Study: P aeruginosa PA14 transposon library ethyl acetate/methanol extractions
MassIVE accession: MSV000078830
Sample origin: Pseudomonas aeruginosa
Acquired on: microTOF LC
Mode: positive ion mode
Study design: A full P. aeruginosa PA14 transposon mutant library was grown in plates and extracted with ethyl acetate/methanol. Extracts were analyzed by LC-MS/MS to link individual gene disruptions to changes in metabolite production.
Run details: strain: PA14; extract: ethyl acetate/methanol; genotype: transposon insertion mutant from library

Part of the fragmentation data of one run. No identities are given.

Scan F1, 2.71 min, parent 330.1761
ABUNDANT (above 30% of base peak): 72.0794	141.1017	169.0960	183.1094	217.1332	245.1266	270.1588	298.1510 | LESS ABUNDANT (5-30%): 70.0629	84.0421	85.0296	91.0513	96.0694	120.0842	121.0817	123.0942	126.0308	138.0857	139.0837	152.0920	167.0990	170.1005	184.1138	199.1058	200.1011	219.1440	225.1129	227.0993	230.1101	234.1064	246.1305	262.1530	271.1582	299.1499	310.1572	316.1416

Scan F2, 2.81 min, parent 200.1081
ABUNDANT (above 30% of base peak): 159.0672	184.0751	185.0825	200.1061 | LESS ABUNDANT (5-30%): 120.0612	154.0728	156.0810	157.0860	158.0731	168.0809	172.0771	173.0820	183.0688	186.0910	198.0748 | LOW ABUNDANCE (below 5%): 116.0483	117.0530	118.0620	130.0566	144.0662	146.0622	160.0768	162.0537	167.0717	169.0822	170.0616	174.0917	184.1875

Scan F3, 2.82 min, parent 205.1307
ABUNDANT (above 30% of base peak): 159.0676	172.0784 | LESS ABUNDANT (5-30%): 89.0311	91.0512	103.0515	116.0415	120.0441	131.0544	152.0540	160.0702	161.0815	162.0606	163.0614	168.0395	173.0839	174.0833	175.0644	177.0392	186.0910	203.1320 | LOW ABUNDANCE (below 5%): 144.0738	150.0330	157.0700	158.0591	179.0634

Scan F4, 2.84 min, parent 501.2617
ABUNDANT (above 30% of base peak): 155.0836	213.0894	230.1136	252.1381	261.1235	337.2209 | LESS ABUNDANT (5-30%): 70.0633	120.0811	127.0873	133.0612	136.0748	156.0838	172.1110	183.1503	188.1422	204.1385	214.0911	217.1280	218.1346	231.1173	233.1315	240.1682	245.1254	269.1602	301.1894	302.1577	329.1881	365.2153	366.2209	390.1816	399.1989	400.1933	408.1914	415.2033	461.2814	484.2806

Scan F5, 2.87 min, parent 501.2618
ABUNDANT (above 30% of base peak): 213.0870	229.0948	230.1130 | LESS ABUNDANT (5-30%): 70.0622	120.0818	132.0780	136.0738	155.0829	156.0811	172.1043	183.0904	183.1476	184.0770	204.1377	214.0900	217.1353	218.1363	231.1214	233.1301	240.1726	245.1302	252.1404	261.1241	268.1655	269.1655	301.1897	302.1597	318.1494	329.1855	337.2243	338.2202	363.1660	365.2217	371.2119	485.2969 | LOW ABUNDANCE (below 5%): 476.2581

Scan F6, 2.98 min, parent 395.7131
ABUNDANT (above 30% of base peak): 70.0625	136.0726	155.0827	217.1327	245.1300 | LESS ABUNDANT (5-30%): 91.0479	98.0979	102.0510	103.0515	108.0477	119.0475	120.0809	133.0761	137.0764	147.0422	148.0779	156.0830	177.0647	183.1551	185.0578	203.0785	229.1527	233.1218	235.1166	238.1168	244.1047	252.1468	261.1154	273.1350	281.9035	289.1519	318.1525	325.1403	362.1864	387.1886	394.1935

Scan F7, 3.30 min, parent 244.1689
ABUNDANT (above 30% of base peak): 159.0621	160.0719	244.1712 | LESS ABUNDANT (5-30%): 120.0791	130.0639	146.0546	158.0622	172.0760	173.0840	174.1422	175.0518	182.1042	184.0752	185.0799	186.0564	202.0896	206.0505	209.0440	211.0949	212.1056	224.0875	242.1533

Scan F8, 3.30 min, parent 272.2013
ABUNDANT (above 30% of base peak): 159.0669	172.0775	184.0753	270.1839	272.2010 | LESS ABUNDANT (5-30%): 102.0897	144.0433	158.1022	160.0800	184.8931	185.0851	188.0702	198.9216	202.1077	204.1062	225.1180	229.1635	255.0794

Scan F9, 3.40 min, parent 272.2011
ABUNDANT (above 30% of base peak): 159.0680	272.1994 | LESS ABUNDANT (5-30%): 153.1010	160.0636	168.0889	172.0777	173.0831	184.0771	185.0727	186.0887	188.0699	212.0867	270.1865 | LOW ABUNDANCE (below 5%): 146.0543	175.0600	182.0524	192.0329	199.0958	258.1534

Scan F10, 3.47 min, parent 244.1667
ABUNDANT (above 30% of base peak): 159.0693	172.0756	244.1693 | LESS ABUNDANT (5-30%): 90.0443	102.0444	103.0514	118.0688	130.0637	139.0534	143.0503	146.0851	147.0652	155.9534	156.0490	158.0607	160.0729	162.0546	168.0723	173.0753	175.0575	176.0650	179.0632	184.0756	186.0600	187.1008	188.0699	198.0963	211.0946	211.2336	212.1100	216.1251	217.1008	242.1625 | LOW ABUNDANCE (below 5%): 92.0452	94.0681	145.0930

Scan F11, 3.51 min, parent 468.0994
ABUNDANT (above 30% of base peak): 247.0478 | LESS ABUNDANT (5-30%): 207.0586	225.0624	237.0342	253.0441	255.0374	273.0558 | LOW ABUNDANCE (below 5%): 179.0603	242.1512	254.0427	262.0495	265.0555	281.0263

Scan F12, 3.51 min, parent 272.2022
ABUNDANT (above 30% of base peak): 159.0669	270.1841	272.1999 | LESS ABUNDANT (5-30%): 145.0495	160.0648	172.0758	173.0838	184.0766	185.0834	186.0909	198.0952	207.0540	255.0801	256.1586 | LOW ABUNDANCE (below 5%): 132.0705	144.0737	152.0539	158.0540	161.0490	166.9999	168.0807	170.0615	174.0579	178.0583	180.0627	188.1224	189.0765	193.0235	211.0484	225.0647	236.0751	253.0554	265.0296	266.9840

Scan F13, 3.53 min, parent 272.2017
ABUNDANT (above 30% of base peak): 159.0660	184.0766	270.1884	272.2012 | LESS ABUNDANT (5-30%): 160.0715	172.0777	175.0613	185.0833 | LOW ABUNDANCE (below 5%): 158.0540	170.0781	173.0786	176.0228	180.0627	182.0438	186.0834	187.0922	198.0952	199.0895	206.0502	207.0547	210.0773	225.0616	226.0188	252.0554	255.0801	256.1640

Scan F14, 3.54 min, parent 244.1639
ABUNDANT (above 30% of base peak): 159.0650	172.0742	184.0725 | LESS ABUNDANT (5-30%): 92.0574	144.8935	145.0470	146.0621	158.0573	160.0699	162.0455	173.0901	174.0832	175.0685	176.0736	183.0601	185.0800	186.0811	188.1049	196.0729	198.0947	199.0955	203.0874	212.1049	221.9646	228.1127	242.1516 | LOW ABUNDANCE (below 5%): 202.0803

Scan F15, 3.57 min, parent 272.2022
ABUNDANT (above 30% of base peak): 159.0683	270.1833	272.1991 | LESS ABUNDANT (5-30%): 160.0752	168.0791	172.0742	184.0757	185.0817 | LOW ABUNDANCE (below 5%): 144.0431	149.0040	155.0711	158.0669	169.0820	173.0754	174.0242	175.0632	176.0712	177.0390	178.0582	179.0632	186.0882	187.0573	199.0922	207.0553	224.0547	225.9421	229.1631	230.1097	234.2374	255.0642	256.0582

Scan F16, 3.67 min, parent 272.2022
ABUNDANT (above 30% of base peak): 270.1846	272.2007 | LESS ABUNDANT (5-30%): 146.0605	159.0703	160.0701	168.0802	172.0764	173.0792	184.0756	185.0815	186.0900 | LOW ABUNDANCE (below 5%): 133.0172	145.0548	154.0649	158.0631	161.0734	162.0862	170.1031	175.0602	178.0480	179.0549	180.0627	187.0875	188.0701	193.0944	196.0819	198.0943	200.1040	206.0466	207.0459	214.1247	216.1162	231.1360	239.9200	240.0629	253.0584

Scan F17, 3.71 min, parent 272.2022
ABUNDANT (above 30% of base peak): 270.1859	272.2014 | LESS ABUNDANT (5-30%): 159.0677	168.0786	172.0749	178.0561	179.0607	180.0589	184.0769	185.0827	186.0884	206.0455	207.0537	224.0595	225.0652 | LOW ABUNDANCE (below 5%): 92.0636	117.0529	123.1224	130.0638	131.0616	145.0471	158.0585	160.0743	170.0449	173.0785	175.0601	175.9383	181.0648	182.0439	187.0661	193.0412	198.0890	208.0628	209.0382	238.1264	252.0555

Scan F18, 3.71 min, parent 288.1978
ABUNDANT (above 30% of base peak): 159.0672	270.1827	288.1975 | LESS ABUNDANT (5-30%): 116.0483	146.0621	158.0597	160.0718	162.0576	172.0741	174.0624	175.0617	184.0768	186.0562	187.0923	188.0656	198.0951	271.1858	272.1691	286.1797 | LOW ABUNDANCE (below 5%): 130.0711	147.0730	183.0860	197.0739	199.0923	226.1627	240.1471	268.2040	272.9642	273.0484	280.0015

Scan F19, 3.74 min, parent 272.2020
ABUNDANT (above 30% of base peak): 159.0660	184.0740	270.1845	272.2007 | LESS ABUNDANT (5-30%): 172.0755	173.0784	175.0633	185.0792	186.0895 | LOW ABUNDANCE (below 5%): 120.0440	130.0638	133.0980	146.0543	147.0652	160.0738	168.0830	179.0591	180.0626	181.0647	189.0677	190.9567	198.0905	199.0999	207.0578	224.0586	235.0617	255.0715	255.2734

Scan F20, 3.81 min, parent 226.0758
ABUNDANT (above 30% of base peak): 179.0609	180.0681 | LESS ABUNDANT (5-30%): 181.0715	208.0650	212.0586 | LOW ABUNDANCE (below 5%): 153.0568	182.0778	184.0620

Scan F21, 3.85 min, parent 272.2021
ABUNDANT (above 30% of base peak): 272.2008 | LESS ABUNDANT (5-30%): 159.0697	160.0737	172.0758	184.0751	185.0840	186.0858	270.1838 | LOW ABUNDANCE (below 5%): 115.0479	116.0482	137.0388	140.0549	145.0470	146.0602	147.0652	157.0459	158.0652	161.0733	166.9998	168.0804	169.0802	173.0781	175.0589	178.0497	188.0699	193.1120	197.9875	198.0905	199.0890	200.0953	236.1044	248.0438	253.0075	257.0792	268.2665

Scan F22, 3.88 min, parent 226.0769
ABUNDANT (above 30% of base peak): 179.0601	180.0684 | LESS ABUNDANT (5-30%): 181.0732	208.0639	212.0578 | LOW ABUNDANCE (below 5%): 153.0547	184.0621

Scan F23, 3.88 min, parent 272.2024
ABUNDANT (above 30% of base peak): 159.0655	270.1871	272.1993 | LESS ABUNDANT (5-30%): 160.0714	172.0763	173.0781	175.0586	184.0767	185.0829 | LOW ABUNDANCE (below 5%): 130.0636	168.0826	177.0388	186.0878	188.0754	198.0874	199.0956	201.1117	214.1185	257.0074

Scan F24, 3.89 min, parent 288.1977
ABUNDANT (above 30% of base peak): 288.1970 | LESS ABUNDANT (5-30%): 145.0468	159.0689	160.0711	162.0539	163.0611	167.0655	172.0730	175.0612	176.0733	184.0733	186.0727	198.0912	199.0980	200.0935	212.1004	254.1440	270.1819	286.1818 | LOW ABUNDANCE (below 5%): 147.0650	173.0836	177.0753	185.0842	197.0880	204.1148	216.1351	224.1061	226.1527	227.1315	240.1368	244.1738	248.1841	256.2212	271.1991	272.1850	281.8493

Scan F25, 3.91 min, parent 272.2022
ABUNDANT (above 30% of base peak): 159.0666	270.1848	272.2006 | LESS ABUNDANT (5-30%): 168.0805	172.0748	184.0756	185.0811	186.0880 | LOW ABUNDANCE (below 5%): 147.0629	158.0584	160.0697	169.0824	173.0778	175.0618	198.0932

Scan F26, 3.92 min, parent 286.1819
ABUNDANT (above 30% of base peak): 159.0687	175.0652	198.0903	286.1806 | LESS ABUNDANT (5-30%): 133.0464	144.0429	146.0591	147.0959	155.0710	158.0651	160.0785	162.0550	167.0161	172.0790	174.0576	176.0675	178.1430	183.0666	184.0742	185.0802	186.0856	188.0732	196.0547	199.1010	201.0797	202.1098	212.1143	214.1149	226.1335	230.2255	241.1354	247.1208	270.1801	271.1917	284.1976 | LOW ABUNDANCE (below 5%): 268.1722

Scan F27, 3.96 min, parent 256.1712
ABUNDANT (above 30% of base peak): 159.0684	172.0821	175.0596	184.0734	186.0560	256.1682 | LESS ABUNDANT (5-30%): 92.0451	118.0686	128.0506	130.0636	144.0811	146.0619	147.0650	155.0630	156.0806	158.0537	161.0488	169.0901	173.0835	182.0522	183.0630	185.0785	187.0483	188.0638	189.0762	192.0679	198.0882	199.0919	200.0755	201.0665	210.1002	211.1027	214.0869	222.0877	226.1239

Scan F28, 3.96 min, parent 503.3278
ABUNDANT (above 30% of base peak): 244.1696	260.1621 | LESS ABUNDANT (5-30%): 245.1746 | LOW ABUNDANCE (below 5%): 153.1297	246.1798

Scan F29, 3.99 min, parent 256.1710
ABUNDANT (above 30% of base peak): 146.0558	159.0669	172.0753	175.0619	184.0764	186.0566	256.1714 | LESS ABUNDANT (5-30%): 99.0722	115.0546	116.0481	156.0806	157.9095	162.0615	168.0969	173.0813	174.0492	176.0733	177.0388	185.0804	188.0686	192.0679	198.0901	200.0555	200.1186	202.1253	210.0872	214.1242	228.1412

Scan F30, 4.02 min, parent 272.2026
ABUNDANT (above 30% of base peak): 159.0673	270.1843	272.2003 | LESS ABUNDANT (5-30%): 160.0705	172.0743	184.0750	185.0815	186.0898 | LOW ABUNDANCE (below 5%): 158.0557	168.0761	173.0804	175.0631	183.0683	188.0678	189.0693	198.0898	200.1039	255.0722

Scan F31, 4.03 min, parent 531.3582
ABUNDANT (above 30% of base peak): 260.1644	270.1847	272.2031	273.2066 | LESS ABUNDANT (5-30%): 153.1244	155.0849	159.0717	211.1313	218.0500	237.1041	242.1460	244.1736	245.1307	252.2674	261.1687	271.1880	274.1855	409.1508	414.2076	426.1361	446.2363	474.9601	486.1944	528.3637 | LOW ABUNDANCE (below 5%): 185.0833	262.1625	269.9705	271.9009	285.1439	304.1129	359.2399	461.1430

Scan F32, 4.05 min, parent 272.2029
ABUNDANT (above 30% of base peak): 159.0676	270.1853	272.2014 | LESS ABUNDANT (5-30%): 160.0727	172.0748	184.0745	185.0814	186.0907 | LOW ABUNDANCE (below 5%): 158.0615	162.0546	168.0809	173.0804	175.0635	188.0663	198.0918

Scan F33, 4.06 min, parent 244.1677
ABUNDANT (above 30% of base peak): 244.1684 | LESS ABUNDANT (5-30%): 125.0392	146.0619	155.0630	157.0137	159.0663	160.0757	161.0731	172.0812	175.0598	183.0943	184.0702	186.0537	187.0586	200.0645	202.0891	229.0568	242.1560

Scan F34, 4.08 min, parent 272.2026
ABUNDANT (above 30% of base peak): 159.0681	270.1850	272.2013 | LESS ABUNDANT (5-30%): 160.0709	172.0760	173.0827	184.0751	185.0829	186.0885 | LOW ABUNDANCE (below 5%): 146.0592	147.0653	158.0593	168.0795	175.0611	187.0974	198.0887	199.0955

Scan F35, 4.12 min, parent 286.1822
ABUNDANT (above 30% of base peak): 159.0669	175.0607	286.1783 | LESS ABUNDANT (5-30%): 146.0602	147.0703	158.0633	160.0815	162.0569	168.0779	172.0758	183.0624	184.0751	185.0838	186.0590	187.0609	188.0727	198.0926	199.0986	210.0865	212.1021	226.1189	240.1405	270.1825	284.1979 | LOW ABUNDANCE (below 5%): 69.0665	117.0563	134.0336	171.0640	174.0578	176.0806	177.1494	197.0828	202.0920	203.0965	217.0821	268.1869

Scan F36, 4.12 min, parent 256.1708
ABUNDANT (above 30% of base peak): 146.0576	159.0653	172.0744	184.0765	186.0538 | LESS ABUNDANT (5-30%): 111.8706	145.0529	147.0700	154.0569	168.0807	171.0521	173.0801	175.0632	176.0567	177.0476	183.0773	185.0801	188.0792	198.0863	200.0662	201.0668	243.0599	256.1696 | LOW ABUNDANCE (below 5%): 144.0431	157.1098	160.0503	174.0411	179.0207	189.0797	202.0804	209.0254	244.0646

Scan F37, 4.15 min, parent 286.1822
ABUNDANT (above 30% of base peak): 159.0673	175.0629	184.0745	198.0918	286.1804 | LESS ABUNDANT (5-30%): 146.0587	156.0750	158.0587	160.0699	162.0564	172.0792	183.0675	185.0834	186.0641	187.0587	188.0705	196.0752	200.0952	201.0792	203.0905	210.0940	240.1373	268.1657	270.1904	284.2019 | LOW ABUNDANCE (below 5%): 118.0651	147.0695	173.0841	177.0561	180.0627	199.0919	212.1031	241.1471	242.1626	247.0612	258.1433

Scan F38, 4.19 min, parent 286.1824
ABUNDANT (above 30% of base peak): 159.0668	175.0631	186.0573	198.0914	286.1805 | LESS ABUNDANT (5-30%): 146.0599	147.0678	156.0777	158.0588	160.0719	162.0562	163.0534	170.0616	172.0789	173.0892	174.0570	176.0712	183.0685	184.0756	185.0809	188.0711	189.0827	196.0688	199.0933	202.0833	212.1115	226.1212	240.1376	270.1744	284.2027 | LOW ABUNDANCE (below 5%): 130.0639	145.0435	171.0944	180.0799	187.0645	198.2300

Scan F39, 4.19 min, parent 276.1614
ABUNDANT (above 30% of base peak): 175.0618	274.1843 | LESS ABUNDANT (5-30%): 146.0600	147.0747	159.0652	160.0679	162.0562	172.0741	174.0565	176.0623	186.0938	188.0709	202.0928	273.2035	276.1589 | LOW ABUNDANCE (below 5%): 94.0682	104.0439	110.0712	133.0467	154.0570	158.0621	161.0735	178.0470	183.1551	187.0924	203.0966	217.1011	229.1635	229.9940	246.1804	263.3308	274.0692

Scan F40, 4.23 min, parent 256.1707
ABUNDANT (above 30% of base peak): 147.0674	159.0679	172.0772	175.0634	184.0762	186.0575	256.1693 | LESS ABUNDANT (5-30%): 130.0643	146.0581	158.0589	160.0729	168.0811	170.0618	173.0841	176.0718	185.0838	188.0702	189.0816	200.0818 | LOW ABUNDANCE (below 5%): 109.0638	133.0500	145.0473	162.0539	169.0960	179.0295	180.0544	199.0477	202.0872	224.1068	243.0718
